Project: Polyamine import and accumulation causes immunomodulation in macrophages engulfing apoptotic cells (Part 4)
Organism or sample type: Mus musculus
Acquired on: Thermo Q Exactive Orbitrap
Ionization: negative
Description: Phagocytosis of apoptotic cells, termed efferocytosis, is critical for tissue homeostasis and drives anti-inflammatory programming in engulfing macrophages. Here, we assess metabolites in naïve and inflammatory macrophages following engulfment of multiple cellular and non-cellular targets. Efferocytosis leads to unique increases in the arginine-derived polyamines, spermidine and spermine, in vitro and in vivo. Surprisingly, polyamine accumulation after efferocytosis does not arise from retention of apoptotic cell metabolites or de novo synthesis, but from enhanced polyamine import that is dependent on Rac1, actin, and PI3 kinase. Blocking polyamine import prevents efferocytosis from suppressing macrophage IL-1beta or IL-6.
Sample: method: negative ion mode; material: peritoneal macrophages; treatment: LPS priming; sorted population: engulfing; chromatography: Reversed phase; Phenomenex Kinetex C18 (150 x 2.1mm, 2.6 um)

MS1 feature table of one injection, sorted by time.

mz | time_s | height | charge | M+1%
251.078 | 62 | 1.3e4 | - | -
176.935 | 62 | 1.1e4 | - | -
103.017 | 62 | 8.8e3 | - | -
354.924 | 63 | 5.5e4 | - | -
302.910 | 63 | 1.9e4 | - | -
198.965 | 63 | 1.3e4 | - | -
220.965 | 63 | 9.5e4 | - | -
326.929 | 63 | 4.7e4 | - | -
126.904 | 63 | 2.7e4 | - | -
150.961 | 63 | 2.4e4 | - | -
210.936 | 63 | 1.4e4 | - | -
412.883 | 63 | 1.3e4 | - | -
270.942 | 63 | 1.1e4 | - | -
154.927 | 63 | 3.2e4 | - | -
210.917 | 63 | 1.7e4 | - | -
144.029 | 63 | 1.1e4 | - | -
171.040 | 64 | 1.1e4 | - | -
274.885 | 64 | 1.3e4 | - | -
142.948 | 65 | 2.5e4 | - | -
182.988 | 65 | 2.5e4 | - | -
159.893 | 65 | 2.4e4 | - | -
248.913 | 65 | 2.2e4 | - | -
149.046 | 65 | 1.9e4 | - | -
219.952 | 65 | 1.1e4 | - | -
158.045 | 65 | 8.0e3 | - | -
152.938 | 65 | 1.8e4 | - | -
93.990 | 65 | 1.5e4 | - | -
156.924 | 65 | 1.3e4 | - | -
304.926 | 65 | 1.1e4 | - | -
170.081 | 65 | 8.2e3 | - | -
149.034 | 65 | 8.0e3 | - | -
316.947 | 66 | 2.7e4 | - | -
174.946 | 66 | 1.8e4 | - | -
116.923 | 66 | 1.8e4 | - | -
296.919 | 66 | 1.7e4 | - | -
208.920 | 66 | 4.9e4 | - | -
256.926 | 66 | 3.9e4 | - | -
232.944 | 66 | 3.5e4 | - | -
206.928 | 66 | 1.9e4 | - | -
244.970 | 66 | 1.9e4 | - | -
230.947 | 66 | 1.3e4 | - | -
163.966 | 66 | 9.9e3 | - | -
144.945 | 66 | 9.4e3 | - | -
239.077 | 66 | 8.1e3 | - | -
240.946 | 66 | 7.7e3 | - | -
180.925 | 67 | 2.8e4 | - | -
144.974 | 67 | 1.2e4 | - | -
364.906 | 67 | 1.0e4 | - | -
168.951 | 67 | 1.1e4 | - | -
117.044 | 67 | 9.3e3 | - | -
324.914 | 68 | 3.5e4 | - | -
164.963 | 68 | 9.1e3 | - | -
140.979 | 68 | 8.7e3 | - | -
118.950 | 68 | 2.6e4 | - | -
76.957 | 68 | 1.7e4 | - | -
182.922 | 68 | 1.2e4 | - | -
109.998 | 68 | 9.1e3 | - | -
162.967 | 69 | 1.6e5 | - | -
116.932 | 69 | 1.6e4 | - | -
224.915 | 69 | 1.1e4 | - | -
104.034 | 69 | 1.0e4 | - | -
88.047 | 69 | 7.4e3 | - | -
362.890 | 69 | 6.8e3 | - | -
102.029 | 69 | 7.6e3 | - | -
97.028 | 70 | 9.4e3 | - | -
75.027 | 70 | 1.5e4 | - | -
93.995 | 70 | 9.8e3 | - | -
185.017 | 70 | 8.9e3 | - | -
244.897 | 70 | 8.2e3 | - | -
118.925 | 71 | 7.5e4 | - | -
184.949 | 71 | 3.6e4 | - | -
206.897 | 71 | 3.6e4 | - | -
164.070 | 71 | 3.5e4 | - | -
228.931 | 71 | 2.8e4 | - | -
116.932 | 71 | 1.7e4 | - | -
158.943 | 71 | 1.6e4 | - | -
244.874 | 71 | 1.2e4 | - | -
115.022 | 71 | 1.1e4 | - | -
120.995 | 71 | 8.5e3 | - | -
131.035 | 71 | 8.3e3 | - | -
161.099 | 71 | 7.6e3 | - | -
124.982 | 71 | 9.6e3 | - | -
186.928 | 72 | 7.0e3 | - | -
196.868 | 72 | 8.4e3 | - | -
168.972 | 73 | 2.1e4 | - | -
230.955 | 73 | 1.5e4 | - | -
174.886 | 73 | 1.1e4 | - | -
246.890 | 73 | 7.7e3 | - | -
159.040 | 73 | 6.8e3 | - | -
352.977 | 73 | 6.7e3 | - | -
167.045 | 73 | 6.6e3 | - | -
116.923 | 73 | 2.1e4 | - | -
84.950 | 73 | 8.9e3 | - | -
118.028 | 73 | 7.4e3 | - | -
99.976 | 74 | 7.5e3 | - | -
206.942 | 74 | 6.8e3 | - | -
141.022 | 75 | 2.0e4 | - | -
118.925 | 76 | 6.2e4 | - | -
115.022 | 76 | 8.9e3 | - | -
143.034 | 76 | 8.9e3 | - | -
178.962 | 76 | 8.4e3 | - | -
227.201 | 77 | 6.0e3 | - | -
144.073 | 77 | 5.5e3 | - | -
118.925 | 77 | 7.2e4 | - | -
116.923 | 77 | 1.9e4 | - | -
161.893 | 77 | 1.5e4 | - | -
83.995 | 77 | 7.9e3 | - | -
85.993 | 77 | 7.6e3 | - | -
130.094 | 77 | 7.3e3 | - | -
191.056 | 77 | 7.3e3 | - | -
138.018 | 78 | 1.7e4 | - | -
246.897 | 78 | 8.4e3 | - | -
160.891 | 78 | 2.5e4 | - | -
85.984 | 78 | 9.0e3 | - | -
154.989 | 78 | 7.6e3 | - | -
116.932 | 79 | 1.6e4 | - | -
88.047 | 79 | 9.7e3 | - | -
120.995 | 79 | 8.9e3 | - | -
78.984 | 79 | 6.2e3 | - | -
103.017 | 81 | 1.0e4 | - | -
186.928 | 81 | 5.6e3 | - | -
192.958 | 81 | 5.4e3 | - | -
117.044 | 81 | 7.0e3 | - | -
206.942 | 82 | 9.4e3 | - | -
246.890 | 82 | 6.3e3 | - | -
109.022 | 82 | 5.6e3 | - | -
96.959 | 82 | 5.0e4 | - | -
103.017 | 82 | 9.7e3 | - | -
128.009 | 82 | 7.7e3 | - | -
156.997 | 82 | 7.3e3 | - | -
118.925 | 83 | 7.0e4 | - | -
162.892 | 83 | 3.8e4 | - | -
156.920 | 83 | 3.8e4 | - | -
138.018 | 83 | 1.7e4 | - | -
164.894 | 83 | 1.5e4 | - | -
143.034 | 83 | 8.5e3 | - | -
86.006 | 83 | 6.2e3 | - | -
137.071 | 83 | 6.0e3 | - | -
114.979 | 83 | 5.4e3 | - | -
156.924 | 83 | 5.3e3 | - | -
132.922 | 83 | 2.2e4 | - | -
115.000 | 83 | 1.6e4 | - | -
164.082 | 83 | 8.1e3 | - | -
241.082 | 84 | 1.1e4 | - | -
338.961 | 84 | 5.7e3 | - | -
116.932 | 85 | 1.9e4 | - | -
141.021 | 85 | 1.7e4 | - | -
103.017 | 85 | 1.1e4 | - | -
112.988 | 86 | 1.3e4 | - | -
115.022 | 86 | 8.7e3 | - | -
154.025 | 86 | 8.4e3 | - | -
135.038 | 86 | 5.7e3 | - | -
107.940 | 87 | 7.4e3 | - | -
129.065 | 87 | 6.8e3 | - | -
88.986 | 87 | 1.0e4 | - | -
224.915 | 87 | 6.5e3 | - | -
158.892 | 88 | 1.5e4 | - | -
239.077 | 88 | 7.5e3 | - | -
213.185 | 88 | 6.8e3 | - | -
116.985 | 88 | 6.6e3 | - | -
167.045 | 88 | 6.3e3 | - | -
118.925 | 89 | 7.7e4 | - | -
162.959 | 89 | 7.3e4 | - | -
188.938 | 89 | 2.5e4 | - | -
156.894 | 89 | 2.5e4 | - | -
95.979 | 89 | 2.1e4 | - | -
142.024 | 89 | 1.4e4 | - | -
118.941 | 89 | 1.3e4 | - | -
93.990 | 89 | 6.9e3 | - | -
154.989 | 89 | 6.7e3 | - | -
134.023 | 89 | 6.4e3 | - | -
100.984 | 89 | 1.2e5 | - | -
136.890 | 89 | 9.2e4 | - | -
134.972 | 89 | 8.5e4 | - | -
178.902 | 89 | 2.4e4 | - | -
156.954 | 89 | 1.6e4 | - | -
138.909 | 89 | 1.5e4 | - | -
122.966 | 89 | 1.5e4 | - | -
159.101 | 89 | 9.1e3 | - | -
178.962 | 89 | 8.8e3 | - | -
143.006 | 89 | 7.7e3 | - | -
151.039 | 89 | 7.3e3 | - | -
130.094 | 89 | 6.7e3 | - | -
200.944 | 89 | 6.2e3 | - | -
192.957 | 89 | 5.5e3 | - | -
166.956 | 90 | 1.1e4 | - | -
165.018 | 90 | 8.6e3 | - | -
161.099 | 90 | 8.4e3 | - | -
132.019 | 90 | 8.0e3 | - | -
252.925 | 90 | 6.4e3 | - | -
216.853 | 90 | 6.1e3 | - | -
138.018 | 91 | 1.6e4 | - | -
156.000 | 91 | 1.1e4 | - | -
124.982 | 91 | 7.8e3 | - | -
109.022 | 91 | 7.2e3 | - | -
152.082 | 91 | 6.1e3 | - | -
135.970 | 91 | 7.0e3 | - | -
164.963 | 92 | 8.3e3 | - | -
80.000 | 92 | 6.4e3 | - | -
131.033 | 93 | 1.6e4 | - | -
